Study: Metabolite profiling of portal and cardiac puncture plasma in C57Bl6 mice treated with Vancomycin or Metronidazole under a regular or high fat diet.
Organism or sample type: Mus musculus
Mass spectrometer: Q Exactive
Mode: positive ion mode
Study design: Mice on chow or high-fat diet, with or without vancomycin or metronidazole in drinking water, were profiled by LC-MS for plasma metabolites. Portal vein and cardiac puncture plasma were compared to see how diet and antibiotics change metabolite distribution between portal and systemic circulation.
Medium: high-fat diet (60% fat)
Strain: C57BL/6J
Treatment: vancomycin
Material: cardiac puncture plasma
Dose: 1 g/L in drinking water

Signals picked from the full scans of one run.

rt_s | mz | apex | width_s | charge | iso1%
184 | 448.048 | 2.3e5 | 56 | - | -
184 | 97.039 | 2.2e5 | 12 | - | -
184 | 74.096 | 6.6e5 | 6 | - | -
184 | 154.060 | 2.5e5 | 21 | - | -
185 | 711.063 | 5.0e5 | 55 | 1 | 9
185 | 76.272 | 3.7e5 | 14 | - | -
185 | 336.050 | 2.9e5 | 54 | - | -
185 | 244.062 | 1.7e5 | 56 | - | -
185 | 444.054 | 3.1e5 | 56 | - | -
185 | 160.132 | 1.8e5 | 17 | - | -
187 | 128.045 | 5.5e5 | 15 | - | -
188 | 111.055 | 1.0e6 | 11 | - | -
188 | 203.076 | 6.3e5 | 16 | 1 | 9
188 | 347.121 | 1.5e6 | 17 | - | -
188 | 338.047 | 5.5e5 | 55 | - | -
188 | 668.453 | 3.3e5 | 20 | - | -
189 | 208.096 | 4.0e5 | 12 | - | -
189 | 212.163 | 1.0e6 | 16 | - | -
189 | 285.045 | 1.9e5 | 55 | - | -
190 | 76.272 | 4.2e5 | 6 | - | -
190 | 348.124 | 2.8e5 | 17 | - | -
190 | 113.037 | 2.0e5 | 2 | - | -
190 | 270.187 | 1.9e5 | 17 | - | -
190 | 342.042 | 1.8e5 | 56 | - | -
191 | 76.271 | 2.7e5 | 5 | - | -
191 | 140.106 | 2.2e5 | 47 | - | -
192 | 286.210 | 2.4e6 | 18 | 1 | 16
192 | 131.117 | 5.7e5 | 17 | - | -
192 | 79.021 | 3.4e5 | 24 | - | -
192 | 171.050 | 3.0e5 | 16 | - | -
192 | 143.044 | 2.0e5 | 15 | - | -
192 | 331.268 | 1.9e5 | 19 | - | -
192 | 269.184 | 1.3e6 | 17 | - | -
192 | 251.101 | 9.3e5 | 11 | 1 | 13
192 | 144.065 | 3.4e5 | 7 | 1 | 11
192 | 76.272 | 4.5e5 | 3 | - | -
192 | 194.047 | 3.3e5 | 9 | - | -
193 | 76.271 | 3.0e5 | 2 | - | -
194 | 146.080 | 8.2e5 | 20 | - | -
194 | 224.090 | 2.3e5 | 7 | 1 | 13
194 | 291.168 | 1.1e6 | 18 | 1 | 16
194 | 223.153 | 4.9e5 | 20 | 1 | 12
194 | 731.521 | 2.9e5 | 24 | 1 | 41
194 | 708.445 | 2.1e5 | 20 | 1 | 45
195 | 76.272 | 4.6e5 | 10 | - | -
195 | 76.271 | 2.9e5 | 3 | - | -
196 | 76.272 | 3.6e5 | 1 | - | -
196 | 124.086 | 6.2e5 | 1 | - | -
196 | 685.168 | 1.4e6 | 15 | 1 | 40
196 | 74.351 | 3.4e5 | 3 | - | -
196 | 74.350 | 2.0e5 | 2 | - | -
197 | 74.350 | 3.8e5 | 7 | - | -
199 | 670.141 | 4.8e5 | 16 | - | -
199 | 655.152 | 2.5e5 | 12 | - | -
199 | 673.177 | 3.6e5 | 12 | - | -
200 | 666.170 | 2.0e5 | 6 | - | -
200 | 652.148 | 2.2e6 | 13 | 1 | 39
200 | 657.198 | 5.3e5 | 11 | 1 | 46
200 | 615.180 | 4.0e5 | 11 | - | -
200 | 668.181 | 2.9e5 | 12 | - | -
200 | 649.169 | 2.7e5 | 9 | - | -
200 | 702.128 | 2.1e5 | 11 | - | -
200 | 632.166 | 2.4e6 | 14 | 1 | 44
200 | 611.245 | 4.7e5 | 10 | - | -
200 | 656.125 | 2.0e5 | 12 | - | -
200 | 74.463 | 1.8e5 | 12 | - | -
200 | 620.161 | 1.7e5 | 7 | - | -
201 | 665.164 | 5.2e5 | 7 | - | -
201 | 74.351 | 5.0e5 | 6 | - | -
201 | 700.132 | 6.5e5 | 11 | - | -
201 | 685.139 | 2.8e5 | 9 | - | -
201 | 619.158 | 3.2e5 | 10 | - | -
201 | 648.161 | 2.4e5 | 8 | - | -
202 | 614.176 | 1.0e6 | 11 | - | -
202 | 684.138 | 6.6e5 | 11 | - | -
202 | 701.136 | 2.9e5 | 12 | - | -
202 | 686.135 | 2.2e5 | 10 | - | -
202 | 678.170 | 2.0e5 | 10 | - | -
202 | 619.181 | 2.0e5 | 11 | - | -
202 | 612.248 | 1.7e5 | 10 | - | -
203 | 634.173 | 2.7e5 | 13 | - | -
203 | 667.179 | 8.3e5 | 12 | - | -
203 | 669.147 | 5.9e5 | 12 | - | -
203 | 651.139 | 3.4e5 | 15 | - | -
203 | 631.158 | 5.7e5 | 14 | - | -
203 | 654.126 | 3.6e5 | 14 | 1 | 46
203 | 114.091 | 5.7e5 | 4 | - | -
203 | 775.217 | 3.3e5 | 8 | - | -
204 | 144.981 | 6.2e5 | 1 | - | -
204 | 146.979 | 3.8e5 | 1 | - | -
205 | 199.143 | 1.0e6 | 16 | - | -
205 | 74.351 | 4.5e5 | 1 | - | -
205 | 682.120 | 2.1e5 | 21 | - | -
205 | 668.142 | 1.9e6 | 16 | - | -
205 | 774.214 | 6.9e5 | 8 | - | -
205 | 114.091 | 6.7e5 | 11 | - | -
206 | 790.208 | 1.8e5 | 8 | - | -
207 | 165.111 | 3.7e5 | 17 | 1 | 10
207 | 86.060 | 2.5e5 | 20 | - | -
207 | 667.135 | 2.0e6 | 18 | - | -
